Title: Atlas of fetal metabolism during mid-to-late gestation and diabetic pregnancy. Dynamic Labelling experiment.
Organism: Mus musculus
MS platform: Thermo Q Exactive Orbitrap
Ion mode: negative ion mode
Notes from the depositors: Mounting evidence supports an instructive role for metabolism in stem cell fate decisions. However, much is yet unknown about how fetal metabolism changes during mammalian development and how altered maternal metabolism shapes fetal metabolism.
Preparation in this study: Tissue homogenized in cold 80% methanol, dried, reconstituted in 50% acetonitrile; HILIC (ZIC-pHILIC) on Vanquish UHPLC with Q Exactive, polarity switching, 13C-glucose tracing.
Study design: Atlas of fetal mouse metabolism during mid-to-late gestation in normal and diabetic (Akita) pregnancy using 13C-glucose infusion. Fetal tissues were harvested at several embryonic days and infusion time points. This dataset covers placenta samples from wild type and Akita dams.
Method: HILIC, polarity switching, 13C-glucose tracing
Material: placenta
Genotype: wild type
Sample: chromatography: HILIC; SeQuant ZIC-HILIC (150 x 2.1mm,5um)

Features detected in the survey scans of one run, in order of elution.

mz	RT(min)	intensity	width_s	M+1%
302.9271	5.49	1.4e4	40	-
328.1542	5.49	1.2e4	17	-
250.0358	5.49	1.1e4	33	-
358.1400	5.49	1.1e4	13	-
189.0028	5.55	1.9e5	36	7
207.0498	5.55	8.4e4	23	-
280.9021	5.55	7.3e4	40	-
116.0661	5.55	6.9e4	17	-
298.9126	5.55	5.6e4	43	-
143.0448	5.55	5.2e4	23	-
257.9239	5.55	5.1e4	53	-
148.0615	5.55	4.3e4	13	-
358.8792	5.55	3.7e4	43	-
122.9661	5.55	3.6e4	43	-
179.0338	5.55	3.2e4	17	-
117.0672	5.55	2.5e4	27	-
392.1667	5.55	2.5e4	23	-
335.9010	5.55	2.5e4	46	-
134.9716	5.55	2.4e4	87	-
312.0104	5.55	2.2e4	33	-
174.9534	5.55	2.2e4	46	-
396.8639	5.55	2.2e4	33	-
440.8707	5.55	2.2e4	43	-
140.9767	5.55	2.0e4	40	-
298.0227	5.55	1.9e4	30	-
350.0839	5.55	1.8e4	23	-
156.9428	5.55	1.8e4	37	-
216.0495	5.55	1.7e4	14	-
228.0866	5.55	1.7e4	20	-
313.0033	5.55	1.7e4	37	-
380.8609	5.55	1.6e4	13	-
96.9587	5.55	1.5e4	33	-
272.0179	5.55	1.4e4	33	-
206.0456	5.61	1.0e5	49	-
194.0671	5.61	6.5e4	20	-
194.9046	5.61	6.1e4	33	-
116.9271	5.61	5.9e4	50	-
377.1408	5.61	5.1e4	46	-
258.1815	5.61	4.2e4	23	-
173.9561	5.61	3.7e4	59	-
194.9386	5.61	3.2e4	52	-
279.0977	5.61	3.1e4	33	-
165.0755	5.61	2.8e4	20	-
338.1082	5.61	2.6e4	27	-
286.1877	5.61	2.3e4	23	-
155.9455	5.61	2.2e4	46	-
380.9041	5.61	2.0e4	40	-
204.9120	5.61	1.6e4	33	-
410.0407	5.61	1.5e4	33	-
297.9163	5.61	1.5e4	33	-
221.0592	5.61	1.4e4	13	-
343.0624	5.61	1.3e4	17	-
272.8823	5.61	1.2e4	23	-
187.0963	5.67	1.6e5	40	8
237.0428	5.67	1.2e5	27	-
208.9918	5.67	6.6e4	20	-
214.1073	5.67	4.5e4	39	-
286.9695	5.67	4.0e4	17	-
254.0147	5.67	2.8e4	30	-
358.0137	5.67	2.7e4	20	-
114.0498	5.67	2.3e4	17	-
125.0958	5.67	1.8e4	56	-
207.9955	5.67	1.5e4	14	-
128.0087	5.72	1.0e5	13	-
336.0319	5.72	9.3e4	30	-
302.0541	5.72	9.0e4	17	-
433.1926	5.72	8.9e4	36	-
132.0651	5.72	5.9e4	30	-
265.0728	5.72	5.3e4	17	-
206.0659	5.72	4.4e4	23	-
290.0444	5.72	4.2e4	30	-
304.0656	5.72	3.2e4	17	-
136.9899	5.72	2.9e4	40	-
240.0538	5.72	2.7e4	23	-
204.0289	5.72	2.7e4	13	-
178.0707	5.72	2.6e4	20	-
114.0580	5.72	2.3e4	23	-
245.0293	5.72	1.8e4	17	-
209.0893	5.72	1.8e4	23	-
127.9975	5.72	1.7e4	17	-
253.0185	5.72	1.4e4	13	-
124.0390	5.72	1.3e4	62	-
175.0711	5.78	1.9e5	27	-
216.0978	5.78	1.3e5	27	-
376.1170	5.78	1.2e5	27	-
322.0955	5.78	4.1e4	30	-
342.1329	5.78	3.1e4	13	-
406.9009	5.78	2.7e4	33	-
125.8987	5.78	2.4e4	36	-
291.1203	5.78	1.5e4	13	-
333.0112	5.83	8.1e4	16	-
208.9334	5.83	7.6e4	13	-
351.0726	5.83	7.0e4	20	-
311.1145	5.83	6.8e4	16	-
211.0825	5.83	3.7e4	27	-
278.0873	5.83	3.2e4	32	-
222.0431	5.83	3.0e4	16	-
201.1232	5.83	2.6e4	27	-
115.0515	5.83	1.8e4	27	-
237.0232	5.83	1.7e4	13	-
